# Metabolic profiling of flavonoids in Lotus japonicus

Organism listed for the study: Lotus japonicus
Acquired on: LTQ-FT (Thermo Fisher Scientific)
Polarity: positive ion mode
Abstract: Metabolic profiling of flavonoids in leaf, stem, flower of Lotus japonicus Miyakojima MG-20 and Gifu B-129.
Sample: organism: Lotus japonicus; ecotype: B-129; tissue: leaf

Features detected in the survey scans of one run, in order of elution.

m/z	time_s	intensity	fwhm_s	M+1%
213.732	925	2.0e4	8	23
213.731	925	1.2e4	7	36
383.105	925	1.1e4	10	-
322.100	926	9.1e3	14	-
309.997	927	1.4e4	49	-
284.099	928	2.7e4	8	-
629.112	928	1.8e4	7	-
567.190	928	1.6e4	6	-
383.145	928	1.2e4	8	-
271.188	928	1.1e4	11	-
892.371	928	1.0e4	9	55
631.110	928	8.4e3	6	-
235.180	934	1.4e4	15	-
249.206	934	1.2e4	9	-
308.000	942	1.4e4	10	-
235.180	943	1.3e4	18	23
378.035	944	1.9e4	8	-
300.105	945	9.3e3	9	-
295.150	945	8.1e3	9	-
249.206	954	1.4e4	30	-
796.271	954	8.0e3	15	31
816.984	955	1.6e4	12	23
308.000	955	1.4e4	17	18
814.987	956	1.3e4	25	35
235.180	956	1.3e4	14	-
308.000	963	1.3e4	4	-
803.242	963	1.1e4	15	37
798.287	963	1.0e4	12	33
300.105	963	7.5e3	9	-
378.035	972	1.9e4	46	-
309.997	975	1.2e4	11	19
249.206	976	1.3e4	35	15
348.129	976	7.7e3	7	-
308.000	983	1.5e4	34	-
235.180	984	1.3e4	33	-
309.997	996	1.3e4	25	-
336.122	996	9.1e3	8	-
398.625	998	1.9e4	8	34
548.129	998	1.3e4	9	33
270.095	999	2.6e4	7	13
378.035	999	2.4e4	47	-
637.744	999	2.0e4	6	61
265.139	999	1.8e4	10	-
495.218	999	1.5e4	8	22
579.170	999	1.5e4	10	23
304.640	999	1.0e4	213	31
514.183	999	8.8e3	7	45
526.175	999	8.4e3	7	33
878.367	999	8.4e3	9	43
304.642	999	8.2e3	14	38
539.182	999	7.5e3	8	-
405.208	999	7.5e3	170	31
376.038	1003	2.0e4	17	-
308.000	1007	1.5e4	27	-
271.188	1008	1.3e4	83	-
249.206	1010	1.2e4	15	-
235.180	1014	1.5e4	15	-
271.188	1015	1.1e4	11	-
235.180	1019	1.6e4	12	12
309.997	1020	1.3e4	9	-
427.469	1021	1.9e4	12	49
427.720	1024	1.5e4	15	-
249.206	1026	1.3e4	19	18
376.038	1028	1.9e4	9	21
376.038	1031	1.9e4	9	-
309.997	1031	1.3e4	8	18
235.180	1037	1.4e4	12	-
308.000	1037	1.3e4	17	-
309.997	1039	1.4e4	5	-
271.188	1039	1.4e4	28	-
378.035	1046	2.0e4	6	-
376.038	1046	1.8e4	14	-
249.206	1046	1.2e4	11	-
378.035	1051	1.8e4	6	-
271.188	1056	1.3e4	6	-
376.038	1057	2.1e4	9	18
308.000	1057	1.5e4	13	-
309.997	1057	1.3e4	19	-
309.997	1064	1.4e4	11	-
271.188	1067	1.4e4	20	-
249.206	1068	1.6e4	22	-
378.035	1070	2.2e4	19	-
308.000	1070	1.5e4	15	-
309.997	1075	1.5e4	6	-
674.527	1077	1.1e4	10	-
674.327	1077	1.0e4	11	-
249.206	1078	1.3e4	10	-
235.180	1079	1.4e4	13	14
562.274	1079	1.2e4	8	-
271.188	1080	1.3e4	12	20
249.206	1081	1.5e4	14	-
309.997	1082	1.4e4	7	20
284.110	1083	1.7e4	5	-
235.180	1084	1.4e4	5	-
545.231	1085	1.7e4	8	30
279.155	1085	1.7e4	9	14
411.662	1085	9.4e3	4	-
644.327	1087	9.1e3	10	-
493.411	1089	1.1e4	9	89
536.940	1090	1.6e4	10	-
